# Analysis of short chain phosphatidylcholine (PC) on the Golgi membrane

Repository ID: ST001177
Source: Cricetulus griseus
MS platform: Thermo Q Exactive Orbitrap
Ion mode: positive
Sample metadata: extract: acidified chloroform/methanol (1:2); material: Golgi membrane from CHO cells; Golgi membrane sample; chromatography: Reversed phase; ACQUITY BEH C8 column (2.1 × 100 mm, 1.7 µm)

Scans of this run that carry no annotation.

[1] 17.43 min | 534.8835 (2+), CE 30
81.070 (26), 83.086 (21), 85.102 (14), 95.086 (23), 97.102 (20), 100.076 (28), 109.101 (17), 111.117 (12), 121.101 (11), 123.117 (68), 124.112 (15), 135.117 (10), 136.052 (58), 138.049 (18), 184.133 (15), 202.107 (45), 262.252 (11), 264.268 (20), 279.268 (10), 299.061 (10), 311.294 (46), 326.268 (51), 326.770 (25), 368.352 (100), 369.355 (24), 419.230 (18), 568.457 (17), 851.636 (13)

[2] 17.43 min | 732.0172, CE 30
86.097 (4), 184.073 (100)

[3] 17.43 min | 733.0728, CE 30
86.097 (4), 184.073 (100), 185.076 (6)

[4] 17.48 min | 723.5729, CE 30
86.097 (5), 184.073 (100), 185.076 (17), 186.077 (5)

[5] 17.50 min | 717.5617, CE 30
86.097 (4), 184.073 (100), 185.076 (5)

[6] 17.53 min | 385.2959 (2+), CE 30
57.071 (4), 67.055 (9), 79.055 (8), 80.027 (16), 81.070 (21), 82.024 (6), 91.055 (7), 93.070 (9), 95.086 (10), 102.091 (5), 105.070 (18), 107.086 (5), 119.086 (5), 120.057 (100), 121.061 (6), 122.054 (31), 123.117 (56), 124.120 (7), 146.073 (4), 311.294 (19), 320.162 (5), 368.351 (71), 369.355 (18), 568.456 (25), 569.460 (10)

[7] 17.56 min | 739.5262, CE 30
81.070 (4), 86.097 (5), 95.086 (5), 155.010 (9), 184.073 (100), 185.076 (5)

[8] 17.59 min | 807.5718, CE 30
86.097 (5), 184.073 (100)

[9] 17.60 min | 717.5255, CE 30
86.097 (5), 184.073 (100), 185.076 (5)

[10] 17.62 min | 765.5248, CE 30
86.097 (5), 184.073 (100)

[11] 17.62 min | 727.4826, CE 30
83.050 (4), 86.097 (5), 184.073 (100), 262.252 (4), 539.325 (5), 671.419 (39), 672.422 (16), 727.481 (20)

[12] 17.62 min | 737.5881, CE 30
86.097 (5), 184.073 (100), 185.076 (13), 186.077 (6)

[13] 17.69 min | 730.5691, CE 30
86.097 (4), 184.073 (100)

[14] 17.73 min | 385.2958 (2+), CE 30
57.071 (4), 67.055 (5), 80.027 (18), 81.070 (18), 82.024 (5), 95.086 (5), 102.092 (4), 105.070 (10), 120.057 (100), 121.061 (6), 122.054 (35), 123.117 (59), 124.120 (6), 311.294 (20), 312.297 (5), 320.162 (6), 368.351 (69), 369.355 (18), 568.456 (25), 569.459 (8)

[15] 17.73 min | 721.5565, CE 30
86.097 (4), 184.073 (100), 185.076 (11)

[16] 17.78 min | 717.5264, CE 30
86.097 (5), 184.073 (100)

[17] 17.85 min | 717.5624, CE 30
86.097 (4), 184.073 (100)

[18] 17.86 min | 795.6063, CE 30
86.097 (6), 184.073 (100), 185.076 (12)

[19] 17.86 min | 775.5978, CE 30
86.097 (5), 184.073 (100), 185.076 (16), 186.077 (4), 591.534 (4)

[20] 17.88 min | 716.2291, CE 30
86.097 (5), 184.073 (100), 185.076 (4)

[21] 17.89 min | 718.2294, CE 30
86.097 (4), 184.073 (100), 185.076 (5)

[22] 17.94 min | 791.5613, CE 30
86.097 (5), 184.073 (100)

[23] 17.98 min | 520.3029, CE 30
95.086 (4), 102.055 (31), 252.268 (12), 264.268 (100), 265.271 (18), 282.278 (16)

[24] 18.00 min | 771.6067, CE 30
86.097 (5), 184.073 (100), 185.076 (10)

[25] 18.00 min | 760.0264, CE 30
86.097 (5), 184.073 (100), 185.076 (4)

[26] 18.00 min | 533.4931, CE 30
55.019 (41), 57.071 (5), 73.029 (5), 89.006 (29), 115.021 (21), 143.016 (100), 144.019 (7), 145.012 (6), 161.026 (6)

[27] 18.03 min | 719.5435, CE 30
86.097 (4), 184.073 (100), 185.076 (7)

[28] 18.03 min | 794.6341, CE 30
86.097 (5), 184.073 (100), 185.076 (7)

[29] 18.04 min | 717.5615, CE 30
86.097 (4), 184.073 (100)

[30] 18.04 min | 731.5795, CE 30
86.097 (5), 184.073 (100), 185.076 (4)

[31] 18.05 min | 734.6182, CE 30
86.097 (4), 184.073 (100), 185.076 (10)

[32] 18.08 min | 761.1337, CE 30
86.097 (5), 184.073 (100), 185.076 (5)

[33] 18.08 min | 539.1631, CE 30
73.047 (5), 91.058 (14), 167.055 (29), 168.054 (5), 169.052 (6), 239.095 (5), 252.268 (11), 264.268 (100), 265.271 (23), 282.278 (16), 299.061 (31), 300.061 (25), 301.058 (24), 302.058 (5), 344.976 (5), 345.976 (6), 346.973 (6), 361.025 (4), 417.033 (4)

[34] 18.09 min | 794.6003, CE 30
86.097 (6), 184.073 (100), 185.076 (6)

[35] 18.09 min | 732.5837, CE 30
86.097 (4), 184.073 (100), 185.076 (6)

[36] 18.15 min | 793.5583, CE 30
86.097 (5), 95.086 (4), 184.073 (100), 606.553 (4)

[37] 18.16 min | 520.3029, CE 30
102.055 (100), 103.059 (4), 184.073 (9), 236.237 (7), 252.268 (12), 264.268 (94), 265.271 (16), 282.279 (13)

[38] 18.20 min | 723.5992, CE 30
67.055 (4), 81.070 (5), 86.097 (5), 93.070 (4), 95.086 (5), 119.086 (4), 184.073 (100), 185.076 (21), 186.077 (5), 266.284 (5), 361.273 (6), 364.260 (5)

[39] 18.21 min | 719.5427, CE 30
86.097 (4), 184.073 (100), 185.076 (4)

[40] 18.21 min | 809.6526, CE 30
86.097 (5), 184.073 (100)

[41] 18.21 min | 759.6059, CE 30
86.097 (5), 184.073 (100)

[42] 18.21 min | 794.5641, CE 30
86.097 (5), 184.073 (100), 185.076 (5)

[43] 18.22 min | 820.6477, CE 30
86.097 (5), 184.073 (100), 185.076 (6)

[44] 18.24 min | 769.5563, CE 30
86.097 (5), 184.073 (100)

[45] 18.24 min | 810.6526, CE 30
86.097 (6), 184.073 (100), 185.077 (4)

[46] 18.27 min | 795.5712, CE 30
86.097 (5), 184.073 (100), 185.076 (5)

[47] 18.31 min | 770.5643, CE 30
86.097 (5), 184.073 (100), 185.076 (5)

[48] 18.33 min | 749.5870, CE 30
86.097 (5), 184.073 (100), 185.076 (19), 186.077 (5)

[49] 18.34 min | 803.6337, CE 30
86.097 (4), 184.073 (100), 185.076 (13)

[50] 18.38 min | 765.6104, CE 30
86.097 (6), 184.073 (100), 185.076 (18), 186.077 (5)

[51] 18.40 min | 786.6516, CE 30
86.097 (5), 184.073 (100)
